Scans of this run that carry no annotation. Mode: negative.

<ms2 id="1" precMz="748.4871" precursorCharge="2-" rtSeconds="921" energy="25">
<mz>88.2518 90.2895 95.7935 98.2707 116.1116 120.5825 152.9951 155.8790 279.2335 281.2485 329.2497 415.2266 446.0511 472.3586 668.6654 1232.5767</mz>
<height>169 160 178 169 164 212 268 193 999 325 165 275 180 161 169 183</height>
</ms2>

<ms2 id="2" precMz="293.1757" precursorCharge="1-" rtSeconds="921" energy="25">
<mz>110.9364 193.1592 220.1470 221.1543 236.0773 236.1051 249.1854 293.1776</mz>
<height>22 167 173 723 33 999 69 543</height>
</ms2>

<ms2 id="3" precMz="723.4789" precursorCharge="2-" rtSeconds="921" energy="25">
<mz>76.6850 116.2034 126.2184 132.7898 152.9952 179.9615 190.8256 229.1510 279.2328 280.2371 283.2639 301.2173 307.0483 415.2249 562.2045 562.4220 605.1503 678.9683 695.4653 723.4853 926.5524</mz>
<height>25 26 27 26 117 26 24 34 999 115 33 34 26 176 26 29 34 32 34 57 35</height>
</ms2>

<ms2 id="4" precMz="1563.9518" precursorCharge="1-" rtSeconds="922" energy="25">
<mz>109.5188 109.7020 121.2829 124.0466 131.6157 279.2331 301.2363 386.4180 456.2315 1496.9495</mz>
<height>168 174 204 179 165 478 999 179 174 644</height>
</ms2>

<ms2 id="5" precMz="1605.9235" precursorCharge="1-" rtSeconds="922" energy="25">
<mz>75.9751 80.0412 145.4995 147.8814 156.5757 177.9033 233.2856 234.7217 279.2327 749.1794 853.4321 1219.4515 1469.9325</mz>
<height>400 441 435 415 431 416 530 539 887 579 579 495 999</height>
</ms2>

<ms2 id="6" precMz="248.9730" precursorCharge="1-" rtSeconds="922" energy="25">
<mz>248.9729 249.0215 249.0353 249.1492</mz>
<height>999 5 11 5</height>
</ms2>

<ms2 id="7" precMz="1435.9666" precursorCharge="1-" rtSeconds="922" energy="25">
<mz>78.9576 141.9590 145.1409 152.9949 158.9513 267.2324 279.2328 301.2241 371.4323 394.7440 403.2260 415.2278 433.2358 551.0895 683.4697 695.4647 1435.9640</mz>
<height>208 42 42 380 41 238 999 283 54 43 58 381 132 51 202 320 359</height>
</ms2>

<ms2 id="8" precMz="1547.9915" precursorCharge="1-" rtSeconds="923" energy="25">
<mz>78.9580 98.2733 117.7853 123.1426 127.1441 152.9948 246.7951 259.9697 279.2331 280.2386 281.2496 301.2065 305.2482 327.2345 415.2285 420.3533 573.4664 661.7989 745.4875 1547.9745</mz>
<height>214 129 138 129 130 652 128 148 999 164 376 236 165 221 361 135 149 142 210 546</height>
</ms2>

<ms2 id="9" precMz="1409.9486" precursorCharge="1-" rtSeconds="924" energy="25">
<mz>78.9581 125.0597 144.8936 152.9947 279.2334 415.2245 1180.3693 1298.8527 1299.1957</mz>
<height>324 240 221 297 999 340 254 256 287</height>
</ms2>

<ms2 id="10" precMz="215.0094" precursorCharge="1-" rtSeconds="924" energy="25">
<mz>214.9601 215.0093 215.1280</mz>
<height>9 999 10</height>
</ms2>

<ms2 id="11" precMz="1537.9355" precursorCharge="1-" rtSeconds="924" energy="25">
<mz>79.9032 89.8036 146.8771 161.9144 202.3327 223.9215 231.7523 279.2332 415.2245 853.4385 902.1309 1319.9294 1469.9420</mz>
<height>74 77 84 95 80 80 101 879 277 413 89 96 999</height>
</ms2>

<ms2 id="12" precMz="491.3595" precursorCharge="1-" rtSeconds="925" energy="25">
<mz>126.6197 158.2373 193.5990 202.2213 476.9860</mz>
<height>859 942 899 810 999</height>
</ms2>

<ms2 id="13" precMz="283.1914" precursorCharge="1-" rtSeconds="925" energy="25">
<mz>110.9433 118.0622 239.2009 265.1803</mz>
<height>707 440 501 999</height>
</ms2>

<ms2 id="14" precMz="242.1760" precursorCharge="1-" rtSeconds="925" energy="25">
<mz>78.6754 81.0515 97.2718 98.2754 115.6563 171.4880 171.7194 213.5153 225.1491 242.1757</mz>
<height>75 49 72 83 56 57 66 60 135 999</height>
</ms2>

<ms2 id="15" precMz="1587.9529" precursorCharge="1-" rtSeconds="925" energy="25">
<mz>183.9194 343.4352 349.5203 393.7182 497.0659 507.2932 1457.0895 1520.9741</mz>
<height>485 552 545 539 554 492 552 999</height>
</ms2>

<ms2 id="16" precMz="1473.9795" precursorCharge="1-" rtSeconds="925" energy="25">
<mz>78.9578 96.9687 152.9950 279.2328 280.2366 281.2485 301.2331 303.2334 305.2482 415.2255 417.2383 433.2357 441.2406 695.4666 697.4812 719.4659 721.4816 751.4898 777.5092 831.4649 857.4709 1473.9789</mz>
<height>199 26 354 999 27 80 20 46 170 390 21 131 44 184 57 57 192 22 22 20 27 305</height>
</ms2>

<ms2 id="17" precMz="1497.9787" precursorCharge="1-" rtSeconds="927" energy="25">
<mz>78.9579 96.9681 152.9951 279.2330 280.2367 281.2487 283.2429 301.2245 327.2324 329.2482 415.2260 416.2322 417.2407 433.2365 435.2510 463.2273 695.4655 697.4823 743.4685 745.4832 879.4637 1497.9771</mz>
<height>216 22 397 999 62 219 28 50 78 31 385 24 66 166 25 24 105 160 150 83 21 292</height>
</ms2>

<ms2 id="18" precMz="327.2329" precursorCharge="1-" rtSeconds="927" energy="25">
<mz>75.0078 283.2418 292.3216 301.2084</mz>
<height>472 999 375 734</height>
</ms2>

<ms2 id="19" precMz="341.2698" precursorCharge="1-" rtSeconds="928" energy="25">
<mz>75.0077 111.9553 144.8918 204.7918 227.2057 239.0417 281.0873 283.2635 284.7322 297.2431 301.2099 341.2715</mz>
<height>999 152 153 157 427 440 421 285 185 682 258 222</height>
</ms2>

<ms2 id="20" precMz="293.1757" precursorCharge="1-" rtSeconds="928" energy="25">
<mz>193.1593 220.1461 221.1544 236.0767 236.1051 249.1856 293.1776</mz>
<height>133 182 718 26 999 82 561</height>
</ms2>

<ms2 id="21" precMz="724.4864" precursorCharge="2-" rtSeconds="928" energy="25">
<mz>152.9951 279.2327 280.2361 281.2486 415.2258 416.2288 417.2402 593.3752 678.6765</mz>
<height>122 999 164 366 175 40 43 22 84</height>
</ms2>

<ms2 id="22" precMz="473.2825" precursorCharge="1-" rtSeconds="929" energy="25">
<mz>75.6858 87.6596 99.1766 106.4164 473.2831</mz>
<height>95 85 103 103 999</height>
</ms2>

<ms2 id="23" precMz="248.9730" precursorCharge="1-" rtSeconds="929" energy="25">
<mz>248.9730 249.0350 249.1480</mz>
<height>999 10 6</height>
</ms2>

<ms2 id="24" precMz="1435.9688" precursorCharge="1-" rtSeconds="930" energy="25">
<mz>78.9577 152.9952 267.2325 279.2329 301.2103 320.2148 403.2256 415.2257 421.2347 433.2346 583.1208 683.4628 695.4649 921.9588 1435.9569</mz>
<height>204 339 191 999 261 92 120 431 87 119 114 139 299 113 377</height>
</ms2>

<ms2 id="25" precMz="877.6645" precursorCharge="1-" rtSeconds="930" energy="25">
<mz>283.8563 301.2008 301.2440 334.7561 586.4296 699.5553 741.6090 831.6549 845.5270</mz>
<height>337 999 953 309 375 522 951 688 371</height>
</ms2>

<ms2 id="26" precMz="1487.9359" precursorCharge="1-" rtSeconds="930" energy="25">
<mz>117.1095 152.9946 223.9673 279.2322 438.5264 1297.6099</mz>
<height>231 314 204 999 204 240</height>
</ms2>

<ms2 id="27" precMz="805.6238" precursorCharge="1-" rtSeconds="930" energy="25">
<mz>92.0107 109.1007 144.8968 181.8907 222.0028 245.9854 281.2475 283.3450 301.2046 301.2383 627.5195 745.5631 759.6162</mz>
<height>125 115 133 114 110 113 184 123 141 267 999 155 594</height>
</ms2>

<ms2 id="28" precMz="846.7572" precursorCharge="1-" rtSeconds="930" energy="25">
<mz>110.9330 117.8942 228.7562 279.2335 301.2268 310.1629 786.6533</mz>
<height>279 234 425 999 353 250 714</height>
</ms2>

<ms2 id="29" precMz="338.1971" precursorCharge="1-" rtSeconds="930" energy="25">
<mz>82.0307 105.0366 235.1205 301.2242</mz>
<height>311 307 309 999</height>
</ms2>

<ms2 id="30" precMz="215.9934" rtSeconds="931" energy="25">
<mz>144.0084 215.9935</mz>
<height>21 999</height>
</ms2>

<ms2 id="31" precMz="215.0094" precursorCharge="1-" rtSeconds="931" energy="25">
<mz>214.9611 214.9705 215.0093 215.0482 215.0587 215.1276</mz>
<height>6 6 999 5 8 11</height>
</ms2>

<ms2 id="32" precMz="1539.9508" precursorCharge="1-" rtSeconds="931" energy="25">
<mz>76.3054 79.1574 94.5581 98.2634 98.2952 152.9955 228.4223 279.2336 281.2483 415.2223 457.9768 718.0529 734.5410 853.4363 855.4570 1471.9675</mz>
<height>80 88 98 88 90 106 82 662 148 149 91 108 100 222 179 999</height>
</ms2>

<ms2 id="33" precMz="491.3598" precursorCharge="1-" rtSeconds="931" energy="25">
<mz>76.6847 81.0601 94.1362 120.8279 262.9472 301.2224</mz>
<height>386 371 442 479 452 999</height>
</ms2>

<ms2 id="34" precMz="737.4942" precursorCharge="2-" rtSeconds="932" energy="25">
<mz>87.1828 125.8479 150.7648 152.9942 279.2323 301.2143 307.2642 345.0787 415.2270 475.4832 926.5793</mz>
<height>93 75 90 115 999 210 358 96 199 90 105</height>
</ms2>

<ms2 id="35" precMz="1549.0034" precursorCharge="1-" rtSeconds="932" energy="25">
<mz>77.9195 78.9580 152.9952 184.2453 196.8947 220.9383 279.2336 281.2482 301.2100 345.7148 415.2285 900.3559</mz>
<height>168 529 543 200 255 185 791 262 999 204 205 216</height>
</ms2>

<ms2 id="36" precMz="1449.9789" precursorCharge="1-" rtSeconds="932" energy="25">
<mz>78.9579 96.9685 152.9950 279.2329 280.2361 281.2484 415.2257 417.2413 433.2361 695.4667 696.4695 697.4816 751.4916 753.5085 831.4601 833.4759 1449.9807</mz>
<height>200 25 343 999 50 226 389 60 137 234 27 223 22 22 26 24 235</height>
</ms2>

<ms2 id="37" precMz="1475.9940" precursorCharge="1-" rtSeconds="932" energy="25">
<mz>78.9579 96.9686 152.9951 279.2329 280.2358 281.2481 305.2486 307.2642 415.2258 416.2301 433.2364 443.2566 695.4667 697.4797 721.4814 723.4982 751.4926 831.4594 859.4951 1475.9948</mz>
<height>202 28 364 999 43 47 52 192 407 21 151 40 211 46 37 207 22 25 24 290</height>
</ms2>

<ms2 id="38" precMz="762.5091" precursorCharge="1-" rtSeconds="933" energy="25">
<mz>108.9421 137.1523 174.1374 255.2331 283.2433 327.2333 762.5118</mz>
<height>214 204 260 612 289 999 594</height>
</ms2>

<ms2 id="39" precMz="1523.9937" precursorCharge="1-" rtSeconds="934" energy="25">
<mz>78.9579 82.0398 82.2359 86.6335 87.6544 152.9952 167.8258 226.0289 279.2329 281.2494 301.6412 305.2492 307.2639 327.2320 400.6406 415.2260 433.2375 443.2531 723.4988 743.4721 745.4791 1113.7894 1458.8104 1523.9889</mz>
<height>216 44 46 47 42 456 51 44 999 87 49 113 114 85 51 348 93 69 172 119 81 59 61 345</height>
</ms2>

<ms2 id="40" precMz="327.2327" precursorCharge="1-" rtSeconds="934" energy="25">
<mz>75.0079 162.1615 182.2277 283.2418 287.3439</mz>
<height>768 308 390 999 326</height>
</ms2>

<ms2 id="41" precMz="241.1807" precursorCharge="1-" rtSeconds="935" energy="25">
<mz>111.0679 113.0951 228.7955 238.9591 241.1811</mz>
<height>104 99 188 119 999</height>
</ms2>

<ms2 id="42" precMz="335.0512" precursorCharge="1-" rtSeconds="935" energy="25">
<mz>76.0365 84.0564 265.0479 301.2007 301.2407 335.0538</mz>
<height>128 126 999 232 405 900</height>
</ms2>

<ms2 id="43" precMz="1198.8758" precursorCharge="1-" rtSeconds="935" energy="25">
<mz>78.9577 225.1017 252.1754 301.2307 337.1686 393.2417 478.8593 1198.8738</mz>
<height>344 194 202 234 196 646 200 999</height>
</ms2>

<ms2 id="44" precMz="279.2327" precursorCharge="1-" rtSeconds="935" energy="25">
<mz>279.1270 279.1625 279.2021 279.2328 279.2601</mz>
<height>33 77 30 999 17</height>
</ms2>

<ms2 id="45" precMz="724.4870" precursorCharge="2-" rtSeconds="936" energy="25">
<mz>78.6725 98.2730 143.3869 152.9954 213.9426 279.2330 280.2361 281.2485 282.2505 301.2047 301.2460 415.2263 417.2463 478.4659 566.3682 593.3755 678.6750 848.5402 1170.7410</mz>
<height>32 32 28 111 26 999 171 332 31 79 55 203 28 28 31 36 36 32 34</height>
</ms2>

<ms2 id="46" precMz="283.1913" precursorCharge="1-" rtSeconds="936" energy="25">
<mz>167.1078 192.9189 221.1921 227.8678 265.1802 283.1951</mz>
<height>81 78 107 83 183 999</height>
</ms2>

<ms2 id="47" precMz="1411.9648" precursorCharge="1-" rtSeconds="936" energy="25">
<mz>110.9145 123.9217 152.9951 182.1259 241.2147 279.2322 281.2475 364.0835 415.2259 697.4777 1401.1625 1411.9657</mz>
<height>210 202 705 206 258 999 350 238 291 274 268 626</height>
</ms2>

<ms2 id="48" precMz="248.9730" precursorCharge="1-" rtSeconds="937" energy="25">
<mz>248.9729 249.0353</mz>
<height>999 9</height>
</ms2>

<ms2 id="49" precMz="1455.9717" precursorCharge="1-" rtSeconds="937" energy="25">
<mz>78.9577 129.0442 132.1597 152.9948 279.2332 301.2226 375.2292 377.7059 415.2266 417.2319 588.8224 1344.2845 1455.9647</mz>
<height>456 249 248 475 957 261 999 216 377 284 251 269 688</height>
</ms2>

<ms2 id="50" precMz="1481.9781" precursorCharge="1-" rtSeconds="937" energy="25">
<mz>78.9582 98.0017 194.8391 237.2162 279.2328 301.2071 401.2462 415.2267 725.5477 1030.7527 1188.3783 1481.9841</mz>
<height>494 265 415 288 999 514 641 379 347 346 320 649</height>
</ms2>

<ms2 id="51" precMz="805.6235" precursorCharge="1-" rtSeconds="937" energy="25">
<mz>99.0937 168.0384 190.2304 190.8667 198.2493 290.0278 301.1945 301.2313 627.5215 745.5594 759.6187</mz>
<height>140 156 160 180 186 167 233 558 999 204 554</height>
</ms2>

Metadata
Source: Mus musculus
Acquired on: Thermo Q Exactive Plus Orbitrap
Sample: time: 3 h NAC; material: liver; genotype: wild type; treatment: 24 h fasting then N-acetylcysteine; method: negative mode, reversed phase C18
Data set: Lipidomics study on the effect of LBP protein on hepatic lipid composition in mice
